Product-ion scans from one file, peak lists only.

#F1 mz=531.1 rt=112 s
vs > 50 %: 139.0, 304.3
s 15–50 %: 153.8, 113.6, 100.6, 70.6, 114.7, 140.3, 264.3

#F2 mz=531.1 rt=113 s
vs > 50 %: 190.8, 139.0, 354.4, 304.3, 221.3, 123.6, 152.0, 100.5, 89.3, 57.4

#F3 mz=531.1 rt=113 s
vs > 50 %: 215.2
s 15–50 %: 215.3, 139.0, 267.2, 165.0, 297.9
m 4–15 %: 387.2, 130.6, 84.7, 119.1

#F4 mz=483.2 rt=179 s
vs > 50 %: 315.2, 447.2, 215.5, 215.5
s 15–50 %: 161.0
m 4–15 %: 304.3, 437.2, 113.0, 401.3, 90.7, 71.0, 347.6, 178.3, 69.9

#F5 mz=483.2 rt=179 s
vs > 50 %: 161.0, 101.0
s 15–50 %: 315.2, 71.0, 163.5, 139.0, 410.2, 338.0, 239.9

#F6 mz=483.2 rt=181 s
vs > 50 %: 71.0, 101.0
s 15–50 %: 315.2, 213.5, 114.8, 130.9, 176.9, 127.1, 260.9, 83.7, 65.1, 63.9

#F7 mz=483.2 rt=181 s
vs > 50 %: 215.5
s 15–50 %: 447.2, 315.2, 159.4, 138.9, 51.3, 74.8

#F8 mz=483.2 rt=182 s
vs > 50 %: 221.3, 62.8, 439.9, 95.6, 467.2, 248.7, 259.8, 54.7

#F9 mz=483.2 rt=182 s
vs > 50 %: 221.3, 192.0, 260.5, 65.1, 113.7, 56.2, 81.1, 51.4, 471.6

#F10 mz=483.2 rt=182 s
vs > 50 %: 215.5, 215.5
s 15–50 %: 233.8, 250.9, 447.2, 315.2, 304.3, 77.5, 246.5, 238.1, 162.5, 98.0, 106.2

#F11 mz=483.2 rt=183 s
vs > 50 %: 181.5, 184.3, 60.8, 115.5, 114.2, 164.4, 61.0, 55.5, 58.5

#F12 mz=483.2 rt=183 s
vs > 50 %: 215.5
s 15–50 %: 304.3, 54.9, 123.9
m 4–15 %: 145.5, 344.5, 133.3, 63.3, 100.1, 67.2, 146.8, 105.7, 96.9

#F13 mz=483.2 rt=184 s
vs > 50 %: 221.3, 262.1, 156.2, 161.3, 347.6, 178.2, 68.1

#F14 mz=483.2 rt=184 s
vs > 50 %: 215.5
s 15–50 %: 304.3
m 4–15 %: 455.4, 336.0, 461.5, 70.1, 69.5, 183.9, 111.4, 234.8, 73.4, 114.1, 78.8

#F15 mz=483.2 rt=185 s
vs > 50 %: 67.8, 201.7, 106.8, 158.8, 313.6, 124.9, 58.5

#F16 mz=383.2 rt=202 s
vs > 50 %: 221.3, 280.6, 132.1, 124.7, 170.2, 372.3, 379.3, 362.9, 55.7, 94.9, 180.1, 84.2, 57.1, 88.1

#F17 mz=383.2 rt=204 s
vs > 50 %: 152.7, 221.3, 353.7, 164.6, 53.5, 68.1, 94.7, 52.6, 63.5

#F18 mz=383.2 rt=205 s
vs > 50 %: 216.3
s 15–50 %: 197.3, 82.9, 67.8, 194.5, 61.5, 320.2, 152.7
m 4–15 %: 131.8, 62.2, 50.1, 72.3

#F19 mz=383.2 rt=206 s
vs > 50 %: 221.3, 59.0, 119.7, 320.9
s 15–50 %: 65.3, 72.2, 116.6, 59.1

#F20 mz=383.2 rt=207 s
vs > 50 %: 221.3, 358.4, 92.1, 56.2, 133.0, 92.4, 337.3, 84.7, 77.9, 87.9

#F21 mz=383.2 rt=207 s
vs > 50 %: 345.7, 117.7, 98.1, 68.1, 64.9, 202.9, 154.8, 96.6, 90.7

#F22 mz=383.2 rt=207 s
vs > 50 %: 216.3, 216.3
s 15–50 %: 166.1, 274.7, 78.6, 123.8, 53.2, 120.3

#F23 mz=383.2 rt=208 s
vs > 50 %: 299.5, 82.8, 215.5, 79.5, 115.3, 171.5, 65.1, 76.0

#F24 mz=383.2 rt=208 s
vs > 50 %: 216.3
s 15–50 %: 304.3, 317.8, 213.8, 147.0, 128.7, 233.7, 204.3, 79.2, 50.8, 279.7, 242.4, 63.8

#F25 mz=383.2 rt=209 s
vs > 50 %: 221.3, 365.7, 190.6, 57.5, 64.7, 56.6, 105.6, 92.3, 55.0

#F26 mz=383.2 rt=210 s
vs > 50 %: 221.3, 126.1, 133.3, 350.4, 85.0, 61.9, 75.7

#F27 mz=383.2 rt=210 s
vs > 50 %: 216.3
s 15–50 %: 304.3, 321.5, 175.0, 197.8, 51.4, 297.4

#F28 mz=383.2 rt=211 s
vs > 50 %: 221.3, 355.1, 108.3, 264.7, 145.3, 229.5, 73.5, 73.5, 283.3, 71.9, 109.8, 121.7

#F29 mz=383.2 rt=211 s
vs > 50 %: 216.3
s 15–50 %: 127.9, 81.3, 86.4, 66.1
m 4–15 %: 147.3, 79.8, 145.5

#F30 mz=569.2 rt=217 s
vs > 50 %: 215.1
s 15–50 %: 304.3
m 4–15 %: 160.4, 215.1, 252.7, 192.7, 71.2, 63.3

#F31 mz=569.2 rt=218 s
vs > 50 %: 221.3, 290.9, 91.8, 80.0, 148.9, 62.7, 149.3, 80.9

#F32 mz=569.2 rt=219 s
vs > 50 %: 215.1
s 15–50 %: 215.1, 304.3, 245.8, 105.4, 301.8, 150.9, 464.1
m 4–15 %: 283.4, 71.6, 73.7, 287.6, 107.6

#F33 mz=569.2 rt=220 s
vs > 50 %: 221.3, 318.9, 125.8, 148.2, 71.7, 96.7, 72.8, 95.1, 128.8, 57.6, 68.9, 55.3

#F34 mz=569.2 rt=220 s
vs > 50 %: 221.3, 97.2, 341.2, 86.6, 63.1
s 15–50 %: 73.6, 56.3, 50.2

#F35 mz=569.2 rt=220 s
vs > 50 %: 215.1
s 15–50 %: 215.1, 304.3, 563.0
m 4–15 %: 266.3, 187.8, 406.8, 116.7, 356.1, 467.0, 90.2, 84.7

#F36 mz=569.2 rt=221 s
vs > 50 %: 221.3, 239.0, 101.7, 155.2, 118.7
s 15–50 %: 83.8, 65.3, 53.1, 57.0

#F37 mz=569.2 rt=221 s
vs > 50 %: 221.3, 191.9, 76.6, 447.2, 60.4, 548.1, 159.3, 442.7, 89.2

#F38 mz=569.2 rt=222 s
vs > 50 %: 215.1
m 4–15 %: 304.3, 58.4, 107.4, 181.9, 57.6, 72.3, 87.9

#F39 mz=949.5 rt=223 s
vs > 50 %: 221.3, 167.5, 316.7, 113.3, 272.7, 121.2, 156.7, 68.1, 67.4

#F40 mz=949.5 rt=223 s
vs > 50 %: 304.3, 589.4, 561.1, 274.4, 237.9, 75.5, 87.1, 73.1

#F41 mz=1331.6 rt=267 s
vs > 50 %: 221.3, 485.3, 107.1, 1181.8
s 15–50 %: 254.0, 690.5, 130.8, 153.2, 178.1

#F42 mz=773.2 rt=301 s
vs > 50 %: 304.3, 492.9, 222.4

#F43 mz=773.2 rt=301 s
vs > 50 %: 221.3, 77.6, 679.3, 155.2, 433.9, 145.5, 81.1
s 15–50 %: 80.7

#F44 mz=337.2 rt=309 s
vs > 50 %: 317.2, 77.9, 222.1, 62.5, 77.2, 97.4, 67.5

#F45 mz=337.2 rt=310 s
vs > 50 %: 301.2
m 4–15 %: 221.3, 258.2, 70.2, 184.9
w ≤ 4 %: 63.6, 52.5, 84.9

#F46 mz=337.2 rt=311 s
vs > 50 %: 221.3, 280.6, 108.2, 84.2, 93.9, 51.4, 83.0, 128.2

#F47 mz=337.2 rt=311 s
vs > 50 %: 301.2
m 4–15 %: 216.8, 216.9

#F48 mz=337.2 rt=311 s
vs > 50 %: 301.2
m 4–15 %: 221.3, 253.1, 65.5, 218.2, 63.5, 90.3, 169.4, 63.1, 233.3, 53.8, 51.3

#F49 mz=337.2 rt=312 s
vs > 50 %: 301.2
m 4–15 %: 216.8, 301.3, 216.9
w ≤ 4 %: 62.1, 131.3

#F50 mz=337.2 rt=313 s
vs > 50 %: 301.2
s 15–50 %: 216.9
m 4–15 %: 65.2, 216.8, 122.5, 192.2, 216.3, 59.2, 61.2

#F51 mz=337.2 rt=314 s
vs > 50 %: 301.2
s 15–50 %: 216.9
m 4–15 %: 85.5, 152.6, 304.0, 145.3, 262.1, 57.1, 59.7, 220.3, 61.7, 76.4, 303.9, 92.7

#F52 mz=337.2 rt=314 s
vs > 50 %: 301.2, 89.5, 221.3, 204.5, 177.9, 108.9
s 15–50 %: 108.7, 83.7, 52.4

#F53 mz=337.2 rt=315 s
vs > 50 %: 301.2, 84.7, 203.6, 164.9, 221.3, 133.6
s 15–50 %: 150.7, 221.3, 93.2, 77.8

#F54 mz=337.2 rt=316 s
vs > 50 %: 162.2, 278.5, 97.6, 93.8, 82.4, 92.4, 236.7, 74.6, 71.7, 79.2, 57.0, 54.6

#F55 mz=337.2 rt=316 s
vs > 50 %: 216.8
s 15–50 %: 301.2, 216.8, 255.8, 69.7, 154.8, 147.4

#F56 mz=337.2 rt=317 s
vs > 50 %: 221.3, 81.4, 84.7, 86.0, 54.5, 90.8

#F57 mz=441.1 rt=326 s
vs > 50 %: 331.2, 199.1, 255.1
s 15–50 %: 211.1, 245.1, 215.1, 221.3, 148.6, 120.0, 91.7, 96.1, 87.7, 68.9, 94.1

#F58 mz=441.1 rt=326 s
vs > 50 %: 199.1, 221.3
s 15–50 %: 237.1, 226.2, 59.3, 58.7, 131.0, 54.2, 50.9

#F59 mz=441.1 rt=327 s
vs > 50 %: 137.0, 278.4, 167.6, 268.3, 221.3, 188.3, 93.4

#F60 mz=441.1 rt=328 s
vs > 50 %: 126.2, 72.9, 105.5, 170.9, 50.9, 87.2, 71.3, 119.0, 69.9

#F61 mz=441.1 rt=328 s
vs > 50 %: 215.8, 215.8
s 15–50 %: 62.1, 148.5, 398.4, 75.1, 240.1, 112.8, 165.4, 55.6, 91.4, 62.5

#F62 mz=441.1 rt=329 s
vs > 50 %: 300.6, 81.6, 65.2, 287.9, 81.3, 68.1, 89.4

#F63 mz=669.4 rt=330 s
vs > 50 %: 215.8, 471.3
s 15–50 %: 453.3, 412.4, 71.9, 81.1, 51.4, 136.2, 58.5

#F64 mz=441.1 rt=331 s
vs > 50 %: 165.1
m 4–15 %: 164.1, 431.4, 385.1, 109.0, 60.9, 100.9

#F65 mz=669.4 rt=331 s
vs > 50 %: 215.8
m 4–15 %: 153.5, 124.0, 608.5, 81.1, 76.6, 276.7, 78.4, 71.6, 215.5, 86.4, 87.5, 118.3

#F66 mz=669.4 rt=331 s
vs > 50 %: 471.3
s 15–50 %: 304.3, 69.4, 492.6, 436.4, 203.6, 151.3, 555.3
m 4–15 %: 55.9

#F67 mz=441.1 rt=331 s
vs > 50 %: 165.1
s 15–50 %: 215.8
m 4–15 %: 177.1, 215.8, 331.2, 159.4, 144.8, 87.5, 186.9, 203.8

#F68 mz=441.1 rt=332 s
vs > 50 %: 165.1
m 4–15 %: 217.4, 389.0, 285.2, 105.9, 53.2, 90.9

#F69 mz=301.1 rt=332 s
vs > 50 %: 221.3, 127.1, 71.0, 85.1, 212.1, 161.5, 57.0
s 15–50 %: 68.4, 54.3, 62.0, 54.9, 58.6

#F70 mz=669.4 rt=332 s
vs > 50 %: 304.3, 471.3, 83.4, 58.4, 194.9, 167.9, 369.1, 251.2
s 15–50 %: 259.7, 179.5, 103.9, 70.1

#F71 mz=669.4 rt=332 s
vs > 50 %: 215.8
s 15–50 %: 304.3, 257.9, 481.5
m 4–15 %: 107.8, 111.6, 91.7, 197.4, 72.4

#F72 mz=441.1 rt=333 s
vs > 50 %: 165.1, 221.3, 109.0, 406.5, 119.6, 322.6, 93.5, 195.1, 54.8, 54.8

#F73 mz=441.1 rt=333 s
vs > 50 %: 215.8, 165.1, 215.8
s 15–50 %: 304.3, 401.9, 88.0, 279.5, 67.9, 152.9, 66.4, 73.7, 75.9

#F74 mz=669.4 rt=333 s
vs > 50 %: 215.8
s 15–50 %: 304.3, 360.2, 256.0, 331.3, 210.1, 158.0, 59.9, 95.7, 182.1, 222.5, 69.4

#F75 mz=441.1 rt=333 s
vs > 50 %: 165.1
s 15–50 %: 272.9, 142.1, 434.2, 139.7, 83.3, 189.1, 153.8, 187.0

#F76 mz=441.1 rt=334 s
vs > 50 %: 215.8
s 15–50 %: 165.1, 304.3
m 4–15 %: 56.3, 68.9, 76.1, 128.8

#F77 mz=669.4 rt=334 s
vs > 50 %: 215.8
m 4–15 %: 214.3, 119.4, 63.6, 509.4, 209.4, 79.3, 58.8, 138.9, 59.2, 64.4, 182.3

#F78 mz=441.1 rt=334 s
vs > 50 %: 217.4
s 15–50 %: 203.1, 137.0, 162.4, 76.8, 358.0, 366.6, 406.5, 51.1, 106.3, 89.5, 311.1, 73.6

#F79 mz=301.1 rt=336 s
vs > 50 %: 301.2
s 15–50 %: 239.1, 195.1, 217.4, 169.2, 217.4
m 4–15 %: 271.1, 164.9, 194.1, 91.8, 99.1, 61.5, 230.6, 76.6

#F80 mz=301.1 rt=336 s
vs > 50 %: 301.2
m 4–15 %: 221.3, 167.1, 71.6, 239.1, 65.9, 80.1, 169.2, 65.0

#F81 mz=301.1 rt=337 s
vs > 50 %: 221.3, 192.2, 52.5, 167.5, 150.6, 88.3

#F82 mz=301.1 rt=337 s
vs > 50 %: 301.2
s 15–50 %: 217.4, 239.1, 195.1
m 4–15 %: 164.9, 127.1, 69.8, 185.2, 234.1, 178.9, 116.4, 53.9

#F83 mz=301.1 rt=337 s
vs > 50 %: 301.2
s 15–50 %: 221.3, 242.1
m 4–15 %: 136.4, 167.6, 170.9, 155.1, 50.1, 105.9, 67.3, 59.1, 92.6, 50.8

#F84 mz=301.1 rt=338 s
vs > 50 %: 62.3, 178.9, 221.3, 112.5, 51.7, 80.6, 128.0, 75.6

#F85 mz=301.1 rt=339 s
vs > 50 %: 301.2, 239.1
s 15–50 %: 195.1, 164.9
m 4–15 %: 169.2, 301.0, 250.5, 137.3, 157.7, 64.0, 139.9, 96.5

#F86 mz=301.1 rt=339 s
vs > 50 %: 301.2
s 15–50 %: 169.2, 242.1, 221.3, 185.2
m 4–15 %: 195.1, 107.0, 119.0, 164.5, 100.3, 51.4, 92.7, 77.2, 59.0

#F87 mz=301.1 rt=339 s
vs > 50 %: 301.2
s 15–50 %: 239.1, 195.1, 217.4, 169.2
m 4–15 %: 242.1, 239.5, 131.3, 157.6, 57.2, 163.5, 55.7

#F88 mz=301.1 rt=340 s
vs > 50 %: 301.2
s 15–50 %: 221.3, 239.1, 242.1, 301.0, 195.1
m 4–15 %: 57.8, 56.1

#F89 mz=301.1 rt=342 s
vs > 50 %: 215.8
s 15–50 %: 215.8, 242.1
m 4–15 %: 53.0, 58.9

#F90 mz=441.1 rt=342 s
vs > 50 %: 367.1, 339.1, 178.9, 330.1, 369.2, 79.1

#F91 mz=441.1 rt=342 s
vs > 50 %: 395.1
m 4–15 %: 369.2, 221.3, 159.5, 291.3, 367.1, 70.8, 146.3, 174.8, 84.9, 313.1, 69.3, 66.5
